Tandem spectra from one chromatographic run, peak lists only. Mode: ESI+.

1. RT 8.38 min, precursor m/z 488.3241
High (> 50 %): 488.3275
Low (≤ 10 %): 89.0576, 101.0603, 127.1463, 133.0820, 145.1267, 188.1255, 191.1249, 210.1140, 220.1170, 229.1230, 254.1362, 263.1228, 312.2586, 377.3813, 444.9376, 477.8675, 485.8659

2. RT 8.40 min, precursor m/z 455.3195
High (> 50 %): 89.0564, 133.0824, 413.2634, 414.2727
Mid (10–50 %): 83.0843, 85.0988, 111.1186, 127.1323, 134.0850, 155.1708, 165.0908, 228.1226, 309.1883, 318.2008, 329.6917, 333.1825, 334.1928, 426.3654

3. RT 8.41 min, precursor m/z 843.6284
High (> 50 %): 843.6409
Mid (10–50 %): 89.0566, 133.0863, 177.1083, 265.1613, 353.2195
Low (≤ 10 %): 161.1167, 185.1537, 221.1380, 253.2880, 309.1953, 341.3444, 385.3698, 397.2497, 441.2624, 492.4322, 591.3538, 670.4362

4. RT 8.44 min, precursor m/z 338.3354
High (> 50 %): 338.3387
Mid (10–50 %): 111.1196, 321.3127
Low (≤ 10 %): 97.0969, 100.0709, 109.0954, 121.0993, 139.1062, 149.1261, 150.1318, 212.1921, 226.0695, 237.2135, 279.2649, 301.1201, 303.2987, 322.2736, 322.3145

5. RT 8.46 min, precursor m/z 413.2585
High (> 50 %): 413.2639
Mid (10–50 %): 284.7841, 301.1429, 301.2850, 322.1660, 331.0232, 369.2114, 382.7426, 391.3036, 396.3195

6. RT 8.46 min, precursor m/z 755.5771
High (> 50 %): 755.5833
Mid (10–50 %): 133.0847
Low (≤ 10 %): 89.0590, 117.0849, 177.1130, 178.1152, 265.1547, 309.1870, 310.1970, 341.3516, 342.3405, 385.3636, 397.2404, 473.4386, 488.3424, 504.3017, 711.5509, 752.5424

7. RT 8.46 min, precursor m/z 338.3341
High (> 50 %): 338.3369
Mid (10–50 %): 125.1302, 321.3119
Low (≤ 10 %): 133.0898, 135.1235, 140.1231, 151.1467, 156.1350, 212.1924, 235.2011, 256.2674, 258.8658, 272.8828, 282.2762, 303.2997, 310.8968, 321.2730

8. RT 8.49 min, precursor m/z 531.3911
High (> 50 %): 115.1094, 117.0887, 175.1308
Mid (10–50 %): 101.0953, 173.1532, 233.1694
Low (≤ 10 %): 115.0790, 116.9687, 118.0921, 135.1026, 174.1547, 176.1314, 231.1972, 233.1982, 234.1773, 291.2157, 292.2163, 349.2501

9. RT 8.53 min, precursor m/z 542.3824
High (> 50 %): 81.0298, 115.1102, 117.0885, 173.1504, 214.1520
Mid (10–50 %): 101.0909, 116.1165, 174.1570, 185.1321, 231.1933, 233.1745, 243.1731, 289.2386, 347.2803, 369.2595, 371.2384, 387.2848, 487.3260

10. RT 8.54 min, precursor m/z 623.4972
High (> 50 %): 623.5061
Mid (10–50 %): 87.0403, 117.0875, 177.1110, 265.1413, 265.1721, 283.1694, 322.7346, 331.1952, 341.3428, 379.9655, 385.3677, 391.9851, 393.9916, 428.9878, 540.0032, 540.5414, 553.3815

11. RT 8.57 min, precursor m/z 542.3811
High (> 50 %): 115.1080, 173.1529, 214.1522, 231.1965, 347.2744, 372.1062
Mid (10–50 %): 175.0132, 175.1341, 271.2226, 272.1999, 301.2203, 324.7949, 369.2178, 403.7252, 424.1062, 432.2945, 445.2749, 540.4182

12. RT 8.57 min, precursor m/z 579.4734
High (> 50 %): 89.0573, 133.0810, 177.1092, 221.1373
Mid (10–50 %): 85.0633, 191.1497, 191.9003, 213.9750, 217.0937, 227.1594, 283.1596, 295.1069, 302.2340, 325.2083, 449.2798, 554.7877, 575.8821, 576.8731

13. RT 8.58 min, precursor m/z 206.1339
High (> 50 %): 206.1372
Mid (10–50 %): 170.1178
Low (≤ 10 %): 76.0742, 146.9904, 152.0839, 171.1216, 188.1263, 188.1539, 189.1210, 200.8577

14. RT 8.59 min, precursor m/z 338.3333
High (> 50 %): 338.3369
Mid (10–50 %): 103.0751, 111.1114, 133.1063, 135.1213, 140.9923, 321.3141
Low (≤ 10 %): 97.1276, 162.9091, 178.1740, 277.2900, 285.1609, 308.9024, 320.8393, 322.0221, 322.3165, 322.7172

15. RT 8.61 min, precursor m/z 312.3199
High (> 50 %): 169.1873, 171.0957, 219.2085, 276.1646, 293.2798, 310.3087
Mid (10–50 %): 212.2533

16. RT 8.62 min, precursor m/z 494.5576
High (> 50 %): 494.5625
Low (≤ 10 %): 225.1933, 239.1226, 252.7899, 254.2474, 270.3095, 271.3159, 282.8191, 319.7938, 336.8071, 361.8067, 365.2481, 388.0322, 408.7767, 420.8873, 426.3733, 488.7780, 490.8114

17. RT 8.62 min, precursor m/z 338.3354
High (> 50 %): 338.3381
Mid (10–50 %): 83.0823, 114.0984, 142.1279
Low (≤ 10 %): 90.9727, 97.0965, 101.0701, 163.1446, 198.8667, 212.8746, 258.8552, 268.2625, 286.8502, 296.3047, 298.0300, 303.2887, 318.8801, 322.3180

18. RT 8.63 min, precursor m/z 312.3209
High (> 50 %): 312.3235
Low (≤ 10 %): 81.0651, 121.0967, 142.8974, 143.0843, 228.1183, 235.1359, 268.9803, 270.8855, 310.3079

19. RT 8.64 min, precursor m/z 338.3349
High (> 50 %): 83.0196, 96.0881, 123.0826, 128.1421, 227.2209, 268.2645, 296.1432, 296.9624, 308.8910
Mid (10–50 %): 111.1135

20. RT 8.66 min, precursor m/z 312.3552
High (> 50 %): 151.1158, 165.0676, 169.1931, 272.1541, 310.3031
Mid (10–50 %): 297.2086

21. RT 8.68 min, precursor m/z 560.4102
High (> 50 %): 117.0889, 175.1310
Mid (10–50 %): 115.0731, 115.1093, 173.1508, 176.1337, 233.1729, 291.2151
Low (≤ 10 %): 99.0764, 101.0934, 118.0892, 159.1354, 174.1556, 228.1277, 234.1722, 349.2579, 465.3348, 557.4371

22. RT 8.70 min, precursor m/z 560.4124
High (> 50 %): 115.1097, 117.0894, 173.1521, 175.1322
Mid (10–50 %): 118.0932, 233.1723, 291.2178
Low (≤ 10 %): 99.0789, 101.0941, 115.0757, 157.1188, 174.1569, 176.1371, 228.1178, 231.1945, 234.1735, 289.2322, 349.2541

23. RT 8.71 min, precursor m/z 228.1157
High (> 50 %): 138.9733, 177.9573, 179.0351, 200.9662, 210.1921, 211.1315

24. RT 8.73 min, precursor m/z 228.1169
High (> 50 %): 228.1183
Mid (10–50 %): 177.9546, 200.9719
Low (≤ 10 %): 110.0983, 226.2036

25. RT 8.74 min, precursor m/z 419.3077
High (> 50 %): 85.0999, 127.1458, 149.0215
Mid (10–50 %): 129.1459, 140.0641, 167.0316, 190.0453, 228.1002, 235.1233, 261.1393, 275.1716, 275.1992, 293.1754, 320.7634, 361.2257, 365.1316
Low (≤ 10 %): 167.9143

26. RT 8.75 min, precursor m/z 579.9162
High (> 50 %): 81.0312, 115.1087, 173.1517, 272.6967, 571.9173
Mid (10–50 %): 125.0681, 191.1547, 193.1393, 215.1613, 228.1227, 243.1741, 244.1806, 248.1468, 269.1294, 276.1324, 291.2130, 347.2852, 501.3691

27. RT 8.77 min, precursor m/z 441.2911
High (> 50 %): 441.2959
Mid (10–50 %): 157.0233, 157.1027, 189.0158
Low (≤ 10 %): 240.9141, 316.1753, 372.0036, 422.3660, 426.3763

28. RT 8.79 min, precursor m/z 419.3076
High (> 50 %): 85.1014, 127.1452, 149.0210
Mid (10–50 %): 107.9650, 141.0890, 185.8882, 220.1296, 275.1739, 276.1653, 293.0253, 363.2130, 376.1518, 383.9553
Low (≤ 10 %): 127.0820, 190.0473, 259.7871, 295.1203, 385.0394

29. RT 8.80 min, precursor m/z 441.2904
High (> 50 %): 441.2963
Low (≤ 10 %): 104.0938, 343.7719, 422.3030, 438.4983, 439.5059

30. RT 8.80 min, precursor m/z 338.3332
High (> 50 %): 338.3344
Mid (10–50 %): 123.0781, 156.1333, 169.0475, 188.9863, 195.0759, 198.1802, 268.2606, 294.1531, 321.3157
Low (≤ 10 %): 170.1480, 184.0249, 336.3267

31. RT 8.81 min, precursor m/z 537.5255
High (> 50 %): 282.2775, 537.5314
Mid (10–50 %): 281.2930, 283.2795, 299.3022
Low (≤ 10 %): 228.1182, 300.3037, 408.7917, 489.7946

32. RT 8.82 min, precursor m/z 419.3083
High (> 50 %): 149.0237, 275.1633
Mid (10–50 %): 127.1478, 190.9662, 212.1409, 228.1239, 244.9363, 275.0230, 276.1722, 417.4187
Low (≤ 10 %): 150.0199, 171.1281

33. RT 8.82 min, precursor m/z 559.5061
High (> 50 %): 559.5120
Mid (10–50 %): 115.1103
Low (≤ 10 %): 99.0771, 117.0896, 125.1333, 173.1496, 228.1121, 233.1648, 235.9787, 241.0270, 275.8366, 289.9409, 315.1671, 316.2721, 376.2005, 389.1098, 522.3193, 557.4347

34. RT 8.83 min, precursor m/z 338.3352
High (> 50 %): 338.3352
Mid (10–50 %): 85.0751, 95.0833, 128.1043, 255.1166, 296.3365, 299.0311, 308.8893, 322.3336, 336.2625
Low (≤ 10 %): 298.8880

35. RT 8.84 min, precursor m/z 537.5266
High (> 50 %): 282.2773, 537.5327
Mid (10–50 %): 281.2929, 283.2809, 299.3028
Low (≤ 10 %): 228.1189, 471.7902, 489.8007

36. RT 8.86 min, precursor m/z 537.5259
High (> 50 %): 282.2768, 537.5340
Mid (10–50 %): 281.2914, 283.2790, 299.3017
Low (≤ 10 %): 228.1203, 318.7903, 489.8028

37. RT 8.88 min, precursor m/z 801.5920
High (> 50 %): 261.2226
Mid (10–50 %): 115.0763, 117.0958, 127.1456, 175.1321, 193.1179, 193.1424, 214.1557, 231.1553, 233.1738, 262.2271, 277.2069, 291.2160, 309.1071, 319.2636, 377.3043, 435.3308, 475.3334

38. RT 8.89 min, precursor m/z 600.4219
High (> 50 %): 115.1102, 173.1511
Mid (10–50 %): 81.0294, 117.0887, 175.1304, 185.1306, 214.1549, 231.1950, 243.1761, 291.2164, 347.2766, 371.2373, 429.2831, 543.3853
Low (≤ 10 %): 233.1722, 272.1960, 289.2329, 301.2124

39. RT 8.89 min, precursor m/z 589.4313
High (> 50 %): 115.1095, 117.0890, 173.1512, 175.1321
Mid (10–50 %): 101.0945, 115.0723, 118.0920, 233.1744, 291.2124, 349.2561
Low (≤ 10 %): 116.1128, 173.1168, 174.1547, 231.1914, 234.1713, 292.2180, 407.2970, 587.5435

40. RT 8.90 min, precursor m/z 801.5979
High (> 50 %): 261.2199, 319.2622
Mid (10–50 %): 115.1087, 127.1455, 135.0745, 175.1109, 193.1218, 233.1685, 262.2201, 309.1984, 377.3075, 435.3404, 493.3867, 611.4250, 662.9795, 678.8699, 799.6295, 801.6037

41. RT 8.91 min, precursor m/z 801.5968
High (> 50 %): 261.2215, 319.2589
Mid (10–50 %): 115.1095, 117.0908, 157.1247, 163.1032, 173.0939, 173.1472, 175.1324, 228.1165, 233.1699, 258.0583, 260.9972, 325.2718, 370.2624, 407.3092, 511.3795, 541.8478

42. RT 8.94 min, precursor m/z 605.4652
High (> 50 %): 147.1178, 173.1470, 185.1306, 213.1196, 245.0971, 272.1939, 275.8974, 280.0728, 311.2233, 327.2101, 359.2544, 383.3054, 457.5402, 529.3613, 603.4705
Mid (10–50 %): 342.9567, 439.3671, 602.4909

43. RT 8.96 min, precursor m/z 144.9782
High (> 50 %): 121.9639, 144.9786
Mid (10–50 %): 131.9585
Low (≤ 10 %): 103.9522, 123.9687, 133.9552

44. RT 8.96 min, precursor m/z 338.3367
High (> 50 %): 338.3379
Mid (10–50 %): 97.1006, 99.0818, 121.0983, 123.1171, 135.0179, 135.1148, 167.9281, 181.1568, 185.1614, 254.8917, 254.9220, 279.1155, 321.3108
Low (≤ 10 %): 322.3150

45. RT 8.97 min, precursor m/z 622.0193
High (> 50 %): 622.0186
Mid (10–50 %): 619.9505, 620.0952
Low (≤ 10 %): 133.0824, 207.1858, 265.1652, 296.2284, 353.0770, 413.9633, 422.3397, 430.0062, 456.7776, 475.9836, 498.9782, 528.1600, 536.9987, 603.5197, 618.9415

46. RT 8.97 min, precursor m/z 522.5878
High (> 50 %): 522.5935
Mid (10–50 %): 520.5771
Low (≤ 10 %): 98.9761, 145.1210, 147.1065, 190.9034, 224.0564, 228.1171, 243.9390, 263.1866, 270.3203, 277.2126, 289.0070, 291.8267, 298.3481, 299.3469, 435.3412, 477.8923

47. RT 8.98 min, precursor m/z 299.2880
High (> 50 %): 257.2431
Mid (10–50 %): 275.2574
Low (≤ 10 %): 85.1114, 89.0599, 144.1409, 182.0833, 184.1431, 215.2088, 233.0516, 239.2516, 242.8599, 255.1038, 255.1278, 258.2499, 259.2473, 260.0482, 264.0193, 297.2508

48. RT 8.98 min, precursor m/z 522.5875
High (> 50 %): 522.5938
Low (≤ 10 %): 89.0566, 97.1016, 135.0585, 139.1453, 190.9025, 228.1191, 296.3178, 298.3450, 352.9615, 366.1664, 374.3181, 384.1680, 450.9376, 482.9926, 502.4514, 519.4390, 520.5796

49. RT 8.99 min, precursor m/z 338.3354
High (> 50 %): 135.1140, 219.2102, 257.2427, 275.2512, 338.3350
Mid (10–50 %): 129.1079, 137.1282, 151.0992, 205.1957, 228.1103, 247.2339, 257.2221, 303.3031, 312.1001, 321.3099
Low (≤ 10 %): 164.1416, 298.2636

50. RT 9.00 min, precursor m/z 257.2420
High (> 50 %): 257.2452
Mid (10–50 %): 89.0597, 103.0738
Low (≤ 10 %): 90.0605, 97.0613, 101.0875, 117.0880, 131.1015, 157.1166, 179.1661, 239.1414, 252.0025

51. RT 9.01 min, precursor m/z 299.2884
High (> 50 %): 217.9872, 257.2463
Mid (10–50 %): 189.0182, 192.1783, 235.2375, 242.1189, 257.3059, 258.2076, 258.2458
Low (≤ 10 %): 255.0517

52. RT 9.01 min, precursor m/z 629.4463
High (> 50 %): 115.1111, 117.0901, 173.1544, 214.1543, 231.1967, 243.1736
Mid (10–50 %): 81.0280, 118.0925, 175.1358, 185.1305, 233.1715, 269.7168, 272.1972, 347.2737, 369.2742, 429.2804, 545.3800, 601.4263

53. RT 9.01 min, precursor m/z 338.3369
High (> 50 %): 338.3374
Mid (10–50 %): 111.1131, 125.0935, 151.1492, 163.1449, 175.1365, 184.2007, 242.8441, 246.8377, 257.2588, 261.2532, 268.2489, 303.2947, 321.3093, 322.3129, 336.2461

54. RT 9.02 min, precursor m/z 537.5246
High (> 50 %): 282.2763, 537.5324
Mid (10–50 %): 81.0255, 228.1165, 274.8035, 281.2952, 283.2817, 299.3095, 318.7888, 363.7902, 408.7914, 453.7805, 471.7913, 489.8050, 503.4866, 507.8076, 535.0182, 535.6015

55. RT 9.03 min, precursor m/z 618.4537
High (> 50 %): 115.1104, 117.0891, 173.1521
Mid (10–50 %): 101.0943, 115.0772, 118.0947, 175.1310, 233.1738, 291.2158, 349.2485
Low (≤ 10 %): 97.0987, 174.1559, 176.1364, 228.1184, 234.1855, 289.2350, 291.1875, 407.3031

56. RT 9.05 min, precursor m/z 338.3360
High (> 50 %): 338.3397
Mid (10–50 %): 97.0981, 167.1547, 187.9939, 190.9055, 224.0842, 226.2113, 257.2438, 261.0363, 319.1696, 336.1907

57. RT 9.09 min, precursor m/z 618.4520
High (> 50 %): 115.1096, 117.0897, 173.1521, 175.1313, 233.1745
Mid (10–50 %): 115.0754, 231.2002, 234.1802, 291.2130, 349.2563
Low (≤ 10 %): 101.0964, 159.1359, 173.1136, 174.1565, 176.1306, 367.2702, 407.3000, 425.3108

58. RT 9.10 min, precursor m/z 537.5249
High (> 50 %): 282.2780
Mid (10–50 %): 228.1293, 246.8016, 281.2957, 283.2783, 289.7899, 299.3068, 363.7894, 408.7891, 421.2350, 453.7950, 489.8090, 534.6038
Low (≤ 10 %): 167.1477, 244.7899, 260.8969, 285.2965, 415.7997

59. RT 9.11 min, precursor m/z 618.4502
High (> 50 %): 115.1101, 117.0890, 173.1520, 175.1322, 233.1734
Mid (10–50 %): 99.0781, 101.0933, 115.0722, 174.1544, 176.1329, 291.2151, 349.2581, 407.3001, 465.3342
Low (≤ 10 %): 118.0933, 215.1624, 231.1949, 235.1779

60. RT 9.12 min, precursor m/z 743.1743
High (> 50 %): 299.0572, 430.0819, 503.0960, 504.1225
Mid (10–50 %): 149.0473, 225.0490, 227.0382, 227.9780, 271.1825, 282.0513, 283.0446, 286.0106, 303.0587, 306.1502, 344.9678, 359.0201, 527.8906, 577.4101

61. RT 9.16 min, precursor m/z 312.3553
High (> 50 %): 168.9962, 228.1162
Mid (10–50 %): 139.1111, 237.1098, 310.3173

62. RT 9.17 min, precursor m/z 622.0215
High (> 50 %): 622.0276
Mid (10–50 %): 133.0870, 147.0977, 228.1123, 239.1391, 269.9405, 275.9046, 291.2108, 309.8871, 347.3601, 383.1865, 410.2175, 455.0461, 455.9861, 588.8948, 603.9036, 619.3763, 620.4083

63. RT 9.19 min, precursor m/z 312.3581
High (> 50 %): 171.0952, 228.1104, 310.3087
Mid (10–50 %): 107.9621, 195.0981, 212.1347

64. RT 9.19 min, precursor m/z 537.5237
High (> 50 %): 282.2795, 489.8030, 490.8143
Mid (10–50 %): 162.9047, 228.1230, 273.7866, 281.2968, 283.2833, 284.2956, 299.3015, 318.7897, 319.7935, 336.7950, 363.7800, 426.8177, 453.7841, 471.8014, 507.8190

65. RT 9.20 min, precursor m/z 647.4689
High (> 50 %): 115.1121, 117.0885, 173.1516, 175.1281, 233.1719
Mid (10–50 %): 97.0706, 99.0774, 115.1493, 116.1124, 139.1129, 174.1566, 191.1237, 231.2059, 291.2123, 350.7572, 407.2986, 447.3318, 647.4659

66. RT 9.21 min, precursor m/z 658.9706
High (> 50 %): 115.1083, 117.0880, 173.1521
Mid (10–50 %): 81.0298, 99.0800, 116.1124, 173.1779, 174.1584, 214.1537, 228.1187, 231.1946, 233.1725, 243.1743, 266.3346, 371.2391, 429.2857, 487.3232, 601.4183

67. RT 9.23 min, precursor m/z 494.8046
High (> 50 %): 228.1163, 318.7876
Mid (10–50 %): 215.8095, 242.8594, 270.3272, 273.8069, 274.7989, 280.8661, 287.0736, 316.7999, 322.0224, 408.7849, 451.8059, 469.7946, 475.4011, 489.7916, 489.8200, 494.8105

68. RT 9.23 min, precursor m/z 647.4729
High (> 50 %): 115.1094, 117.0889, 173.1516, 175.1302
Mid (10–50 %): 101.0925, 115.0731, 118.0925, 174.1516, 176.1336, 231.1952, 233.1744, 234.1811, 291.2130, 349.2608, 407.3011, 484.3494, 644.5086
Low (≤ 10 %): 159.1336

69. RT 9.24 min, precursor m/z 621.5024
High (> 50 %): 621.5060
Low (≤ 10 %): 81.0273, 115.1129, 141.1712, 228.1139, 240.1577, 247.0310, 250.9145, 251.2589, 264.0453, 311.9587, 331.9441, 351.9640, 541.8284, 587.4850, 619.3571, 619.4402, 619.4826

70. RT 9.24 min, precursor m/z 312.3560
High (> 50 %): 312.3602
Mid (10–50 %): 125.1315, 228.1174, 250.2131
Low (≤ 10 %): 277.1421, 294.1132, 294.2474, 310.3052

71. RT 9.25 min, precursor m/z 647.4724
High (> 50 %): 115.1105, 117.0885, 173.1527, 175.1298
Mid (10–50 %): 99.0777, 115.0762, 116.1120, 231.1924, 233.1743, 234.1756, 291.2201, 349.2573
Low (≤ 10 %): 101.0967, 157.1228, 158.1124, 174.1371, 289.2353, 309.2216

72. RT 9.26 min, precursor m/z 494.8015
High (> 50 %): 240.9913, 270.3118, 325.2360, 453.7859, 471.8079, 472.7908, 489.8173
Mid (10–50 %): 99.1178, 119.0847, 230.1156, 289.7921, 307.1998, 318.7921, 363.7923, 364.7980, 426.7952, 448.8109, 453.3165

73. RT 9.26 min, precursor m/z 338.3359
High (> 50 %): 338.3408
Mid (10–50 %): 95.0836, 111.1164, 208.0404, 219.2213, 257.9051, 294.2885, 297.3006, 301.1879, 303.3023
Low (≤ 10 %): 260.0747

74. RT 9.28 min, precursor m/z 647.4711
High (> 50 %): 115.1087, 117.0885
Mid (10–50 %): 87.0405, 173.1532, 175.1297, 233.1728, 291.2142, 407.2987
Low (≤ 10 %): 99.0798, 101.0919, 116.1130, 133.0846, 159.1330, 159.1933, 176.1331, 231.1923, 234.1938, 349.2511

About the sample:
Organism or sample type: Homo sapiens
MS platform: maXis
Preparation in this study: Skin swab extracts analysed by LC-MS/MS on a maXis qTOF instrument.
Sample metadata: material: skin swab extract
Dataset: skin swabs
